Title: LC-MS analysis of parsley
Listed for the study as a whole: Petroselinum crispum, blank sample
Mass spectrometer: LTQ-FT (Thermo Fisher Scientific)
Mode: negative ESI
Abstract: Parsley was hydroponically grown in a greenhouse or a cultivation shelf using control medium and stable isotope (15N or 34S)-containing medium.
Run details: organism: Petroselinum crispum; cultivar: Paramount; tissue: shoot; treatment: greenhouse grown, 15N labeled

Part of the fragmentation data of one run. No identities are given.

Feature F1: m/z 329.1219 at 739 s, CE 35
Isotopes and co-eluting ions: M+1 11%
[147.015,100]; [128.999,5]; [103.083,1]

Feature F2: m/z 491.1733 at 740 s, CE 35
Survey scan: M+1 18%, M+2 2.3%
[343.166,100]; [147.064,91]; [355.008,3]; [145.951,2]; [178.999,2]; [415.025,1]

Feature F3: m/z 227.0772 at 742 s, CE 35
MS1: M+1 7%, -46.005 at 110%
[181.025,100]

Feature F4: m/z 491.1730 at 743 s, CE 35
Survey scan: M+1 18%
[343.264,100]; [146.998,54]

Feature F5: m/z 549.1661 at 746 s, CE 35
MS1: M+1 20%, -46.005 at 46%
[503.247,100]

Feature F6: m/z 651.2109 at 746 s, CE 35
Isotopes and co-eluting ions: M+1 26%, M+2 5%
[503.145,100]; [605.007,2]

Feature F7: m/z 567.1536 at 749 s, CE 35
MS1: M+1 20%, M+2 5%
[503.223,100]; [325.176,9]; [405.162,7]

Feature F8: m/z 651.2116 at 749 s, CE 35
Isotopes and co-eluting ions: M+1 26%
[503.253,100]; [605.122,7]; [632.886,2]

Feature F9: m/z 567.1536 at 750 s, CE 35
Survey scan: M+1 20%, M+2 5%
[503.132,100]; [325.101,9]; [405.238,7]

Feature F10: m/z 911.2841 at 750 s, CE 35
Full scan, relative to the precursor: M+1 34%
[869.106,100]; [365.239,75]; [585.455,29]

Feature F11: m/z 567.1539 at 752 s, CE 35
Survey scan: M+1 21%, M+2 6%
[503.227,100]; [405.086,7]; [325.175,5]; [224.955,1]; [324.287,1]

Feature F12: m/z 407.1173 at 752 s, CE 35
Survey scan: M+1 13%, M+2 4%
[343.261,100]

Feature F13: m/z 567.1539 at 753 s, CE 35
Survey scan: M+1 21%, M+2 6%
[503.169,100]; [405.207,9]; [325.029,6]

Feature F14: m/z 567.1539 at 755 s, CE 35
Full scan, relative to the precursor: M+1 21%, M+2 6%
[503.165,100]; [405.155,7]; [325.104,4]

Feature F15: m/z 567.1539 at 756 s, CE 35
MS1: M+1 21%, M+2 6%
[503.203,100]; [405.026,7]; [325.122,4]

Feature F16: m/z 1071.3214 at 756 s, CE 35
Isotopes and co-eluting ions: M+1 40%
[857.744,100]; [839.959,99]

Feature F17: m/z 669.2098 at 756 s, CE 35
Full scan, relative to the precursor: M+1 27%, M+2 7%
[503.158,100]; [605.254,70]; [567.077,39]; [325.386,38]; [516.474,35]; [485.303,30]

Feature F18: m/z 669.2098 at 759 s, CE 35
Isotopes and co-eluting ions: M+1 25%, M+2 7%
[461.243,100]; [533.463,44]; [428.058,25]

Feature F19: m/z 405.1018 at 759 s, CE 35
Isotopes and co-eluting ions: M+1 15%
[341.142,100]

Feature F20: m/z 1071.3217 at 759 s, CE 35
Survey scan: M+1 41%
[982.872,100]

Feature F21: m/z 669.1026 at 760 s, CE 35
[567.203,100]; [604.220,99]; [387.107,61]

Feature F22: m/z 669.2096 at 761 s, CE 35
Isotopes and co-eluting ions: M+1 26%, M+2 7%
[355.373,100]; [566.813,85]; [387.062,70]; [503.288,68]; [604.193,47]; [604.812,38]; [451.148,19]

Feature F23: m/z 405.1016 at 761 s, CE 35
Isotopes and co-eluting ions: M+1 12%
[263.084,100]; [361.061,36]; [322.929,32]; [179.026,29]; [338.952,25]

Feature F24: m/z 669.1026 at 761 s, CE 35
[604.894,100]; [327.013,85]; [567.323,72]; [604.074,62]; [565.251,62]; [325.080,55]; [576.860,48]; [503.330,42]; [557.151,41]; [355.054,35]; [581.056,31]

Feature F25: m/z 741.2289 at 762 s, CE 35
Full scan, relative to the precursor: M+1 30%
[237.011,100]; [503.230,2]

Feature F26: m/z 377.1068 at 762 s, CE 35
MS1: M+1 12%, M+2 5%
[179.151,100]; [196.925,66]; [335.371,55]; [263.296,50]; [247.066,35]

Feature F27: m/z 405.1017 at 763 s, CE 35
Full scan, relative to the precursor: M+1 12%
[322.730,100]; [134.940,52]; [179.203,51]; [315.118,45]; [165.007,42]; [306.977,40]; [369.280,37]; [386.767,30]; [263.303,28]; [176.831,25]

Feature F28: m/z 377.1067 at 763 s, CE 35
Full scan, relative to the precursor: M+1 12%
[341.178,100]; [221.086,57]; [263.167,46]; [323.025,45]; [322.253,24]

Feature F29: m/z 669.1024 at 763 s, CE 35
[604.365,100]; [531.876,39]; [363.022,29]; [503.221,24]; [325.289,15]; [385.208,14]; [579.400,10]; [355.302,9]; [519.725,8]; [519.106,7]; [570.161,6]; [382.741,5]; [501.383,5]

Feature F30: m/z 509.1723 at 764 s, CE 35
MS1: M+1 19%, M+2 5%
[164.985,100]; [167.071,2]

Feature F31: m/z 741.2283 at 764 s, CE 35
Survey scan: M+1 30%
[237.075,100]; [396.108,4]; [503.211,2]; [578.870,2]; [397.305,2]; [651.209,2]; [246.231,1]

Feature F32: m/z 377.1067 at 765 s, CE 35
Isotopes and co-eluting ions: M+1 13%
[262.914,100]; [341.208,31]; [357.965,8]; [160.805,8]

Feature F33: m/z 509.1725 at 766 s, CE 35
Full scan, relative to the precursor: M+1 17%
[165.014,100]; [166.970,2]; [165.914,1]; [471.460,1]

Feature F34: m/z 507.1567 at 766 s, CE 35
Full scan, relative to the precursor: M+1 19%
[165.036,100]; [345.105,2]; [373.080,2]

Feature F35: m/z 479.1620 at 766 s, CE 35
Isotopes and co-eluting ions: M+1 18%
[164.996,100]; [343.316,11]; [135.084,10]; [417.299,2]; [407.218,2]; [269.133,1]

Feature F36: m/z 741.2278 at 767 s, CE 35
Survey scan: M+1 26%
[237.072,100]; [503.122,3]; [397.221,3]; [396.487,2]; [676.869,2]; [505.176,1]

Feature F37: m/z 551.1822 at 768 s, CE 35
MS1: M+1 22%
[207.127,100]; [237.106,30]; [325.211,16]; [504.146,14]; [505.193,10]; [503.193,5]; [209.036,5]; [208.042,4]; [385.210,4]; [266.962,3]; [189.151,2]; [179.097,2]

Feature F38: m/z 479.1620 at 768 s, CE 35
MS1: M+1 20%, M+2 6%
[165.052,100]; [134.951,20]; [343.147,13]; [435.257,5]; [136.835,4]; [461.721,4]; [166.051,2]; [331.311,2]; [147.159,2]; [230.225,1]

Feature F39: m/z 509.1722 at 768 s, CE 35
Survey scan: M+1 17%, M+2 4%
[165.039,100]; [337.322,2]; [445.316,1]; [473.124,1]; [343.070,1]; [195.149,1]

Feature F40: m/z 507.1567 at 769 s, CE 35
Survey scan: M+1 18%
[165.064,100]; [385.384,22]; [477.360,13]; [346.769,4]

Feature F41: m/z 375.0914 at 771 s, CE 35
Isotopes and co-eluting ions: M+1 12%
[357.141,100]; [251.059,67]; [226.824,48]; [310.950,41]; [327.992,33]; [245.195,31]; [194.886,26]

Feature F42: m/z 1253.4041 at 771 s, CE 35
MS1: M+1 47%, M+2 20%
[677.119,100]; [545.187,50]; [454.975,10]; [736.853,8]; [719.102,5]; [965.088,3]; [382.939,3]; [678.250,2]; [635.039,2]; [718.462,2]; [838.952,1]; [1007.257,1]; [546.265,1]; [689.282,1]

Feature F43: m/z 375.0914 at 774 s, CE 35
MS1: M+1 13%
[311.032,100]; [297.183,95]; [283.056,94]; [221.105,86]; [315.302,69]; [131.079,57]

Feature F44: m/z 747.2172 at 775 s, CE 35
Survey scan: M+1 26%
[405.053,100]; [501.144,97]; [402.982,86]; [649.175,74]; [573.428,66]; [632.872,54]; [567.351,38]; [703.642,37]; [442.893,35]; [421.182,29]; [674.919,26]; [411.303,18]

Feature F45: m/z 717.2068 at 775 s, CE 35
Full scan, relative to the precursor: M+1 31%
[471.026,100]; [369.099,86]; [213.054,70]; [610.912,70]; [405.024,67]; [432.950,67]; [654.886,56]; [645.354,45]; [309.228,23]; [266.904,21]; [374.820,20]; [614.850,15]

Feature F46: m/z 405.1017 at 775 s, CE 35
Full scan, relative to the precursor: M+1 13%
[387.199,100]; [385.946,36]

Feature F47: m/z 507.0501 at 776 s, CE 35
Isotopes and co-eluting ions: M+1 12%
[165.047,100]; [291.256,4]; [344.940,3]; [343.422,3]; [387.261,2]; [204.806,2]; [344.237,2]; [405.261,1]

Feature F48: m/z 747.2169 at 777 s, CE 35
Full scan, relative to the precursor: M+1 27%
[703.474,100]; [656.988,62]; [699.682,26]

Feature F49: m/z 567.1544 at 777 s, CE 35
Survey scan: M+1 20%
[503.267,100]; [325.166,35]; [405.114,8]; [462.906,1]; [465.352,1]

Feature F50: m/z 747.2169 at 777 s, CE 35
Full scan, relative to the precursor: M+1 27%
[645.887,100]

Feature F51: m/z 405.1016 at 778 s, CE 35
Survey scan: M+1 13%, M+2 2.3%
[342.014,100]; [155.952,82]

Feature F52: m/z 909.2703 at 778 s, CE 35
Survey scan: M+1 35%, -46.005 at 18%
[719.333,100]

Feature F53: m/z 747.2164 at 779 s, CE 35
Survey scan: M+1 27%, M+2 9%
[620.970,100]

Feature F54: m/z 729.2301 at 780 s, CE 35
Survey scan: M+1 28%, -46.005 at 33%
[665.490,100]; [605.491,24]; [545.202,14]

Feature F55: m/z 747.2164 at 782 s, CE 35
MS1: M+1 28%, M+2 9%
[406.305,100]

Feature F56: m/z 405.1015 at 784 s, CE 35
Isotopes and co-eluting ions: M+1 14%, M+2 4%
[341.162,100]; [243.019,86]

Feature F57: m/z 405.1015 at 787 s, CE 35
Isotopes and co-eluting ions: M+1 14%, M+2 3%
[341.109,100]; [243.130,38]; [224.991,14]

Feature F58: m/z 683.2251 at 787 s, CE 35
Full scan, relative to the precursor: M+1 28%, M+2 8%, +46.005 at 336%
[341.109,100]

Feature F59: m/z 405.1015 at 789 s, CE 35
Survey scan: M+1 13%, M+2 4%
[341.168,100]; [242.861,20]

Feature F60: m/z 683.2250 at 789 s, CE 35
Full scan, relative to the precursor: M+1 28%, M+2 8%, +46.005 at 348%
[341.129,100]

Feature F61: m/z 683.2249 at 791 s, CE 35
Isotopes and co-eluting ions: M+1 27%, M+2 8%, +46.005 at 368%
[341.100,100]

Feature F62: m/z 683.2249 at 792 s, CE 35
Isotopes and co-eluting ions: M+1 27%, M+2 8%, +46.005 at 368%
[341.099,100]; [342.161,71]

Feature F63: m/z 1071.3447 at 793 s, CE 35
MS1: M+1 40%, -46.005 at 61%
[859.831,100]

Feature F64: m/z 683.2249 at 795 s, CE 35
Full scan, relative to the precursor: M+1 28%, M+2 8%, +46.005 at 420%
[341.054,100]; [342.183,72]

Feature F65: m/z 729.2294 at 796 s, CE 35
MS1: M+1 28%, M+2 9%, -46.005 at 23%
[569.211,100]; [606.629,92]

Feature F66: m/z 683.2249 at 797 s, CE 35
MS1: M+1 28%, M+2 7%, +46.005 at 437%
[341.096,100]; [342.237,52]

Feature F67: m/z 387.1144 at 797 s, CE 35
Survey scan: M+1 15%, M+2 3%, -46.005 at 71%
[342.207,100]; [341.431,19]

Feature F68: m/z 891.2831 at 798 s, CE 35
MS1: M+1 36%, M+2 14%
[707.369,100]; [760.307,74]

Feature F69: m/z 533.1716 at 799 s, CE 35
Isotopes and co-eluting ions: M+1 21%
[190.974,100]

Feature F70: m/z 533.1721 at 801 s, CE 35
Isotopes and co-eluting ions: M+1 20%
[191.009,100]

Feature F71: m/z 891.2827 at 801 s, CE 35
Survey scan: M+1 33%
[707.568,100]; [748.972,60]; [706.968,48]; [871.977,31]; [322.671,31]; [443.009,20]

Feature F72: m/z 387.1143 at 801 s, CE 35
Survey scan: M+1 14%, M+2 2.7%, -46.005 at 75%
[342.068,100]; [340.969,52]

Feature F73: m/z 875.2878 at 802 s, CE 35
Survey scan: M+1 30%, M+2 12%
[699.512,100]

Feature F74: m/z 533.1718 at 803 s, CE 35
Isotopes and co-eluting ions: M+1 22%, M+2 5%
[190.982,100]

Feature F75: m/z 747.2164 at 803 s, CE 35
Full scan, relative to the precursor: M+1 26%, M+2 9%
[405.155,100]

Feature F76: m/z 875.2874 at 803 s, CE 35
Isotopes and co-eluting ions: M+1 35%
[370.972,100]; [589.057,71]; [683.067,57]; [497.238,44]

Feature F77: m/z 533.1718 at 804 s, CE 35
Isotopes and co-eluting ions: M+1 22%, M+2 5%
[191.039,100]; [192.014,17]

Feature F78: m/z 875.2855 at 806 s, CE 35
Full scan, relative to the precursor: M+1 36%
[667.557,100]; [645.145,78]; [369.216,72]; [371.170,42]

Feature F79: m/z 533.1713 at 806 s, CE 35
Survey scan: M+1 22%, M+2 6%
[191.006,100]

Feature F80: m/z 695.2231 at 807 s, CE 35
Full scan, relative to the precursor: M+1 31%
[503.278,100]; [353.139,30]; [323.366,3]

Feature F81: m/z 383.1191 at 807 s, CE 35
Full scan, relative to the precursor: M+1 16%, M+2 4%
[191.005,100]

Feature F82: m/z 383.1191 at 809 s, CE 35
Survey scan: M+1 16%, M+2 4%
[191.043,100]

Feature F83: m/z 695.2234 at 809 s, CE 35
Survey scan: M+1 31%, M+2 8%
[503.199,100]; [353.185,11]; [677.640,2]; [591.334,1]

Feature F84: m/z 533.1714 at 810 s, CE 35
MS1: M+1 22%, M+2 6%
[191.010,100]

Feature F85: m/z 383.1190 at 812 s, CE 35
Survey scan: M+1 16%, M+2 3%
[191.021,100]

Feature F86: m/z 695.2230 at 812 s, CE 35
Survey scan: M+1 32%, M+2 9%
[503.230,100]; [353.179,9]

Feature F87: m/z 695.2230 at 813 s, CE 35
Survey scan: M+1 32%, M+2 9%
[503.542,100]; [663.411,18]

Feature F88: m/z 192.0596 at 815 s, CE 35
[127.013,100]; [85.079,88]; [173.116,84]; [93.023,55]; [111.074,38]; [171.101,31]; [109.070,21]; [87.108,21]; [155.115,11]; [153.027,7]; [71.105,6]; [143.135,3]; [137.082,3]; [144.986,2]

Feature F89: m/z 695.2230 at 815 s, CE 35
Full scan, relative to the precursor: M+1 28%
[504.003,100]; [503.155,98]; [508.947,24]; [663.655,18]; [502.245,12]; [458.212,8]

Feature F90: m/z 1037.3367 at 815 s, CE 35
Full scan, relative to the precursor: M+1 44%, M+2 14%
[963.200,100]

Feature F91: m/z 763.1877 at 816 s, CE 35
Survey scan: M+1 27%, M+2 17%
[533.153,100]; [258.992,51]; [571.191,32]; [421.005,24]; [665.502,15]; [287.183,10]; [587.557,7]; [573.095,7]; [570.434,6]; [745.105,6]; [627.268,4]; [408.711,4]; [451.091,4]; [642.446,4]
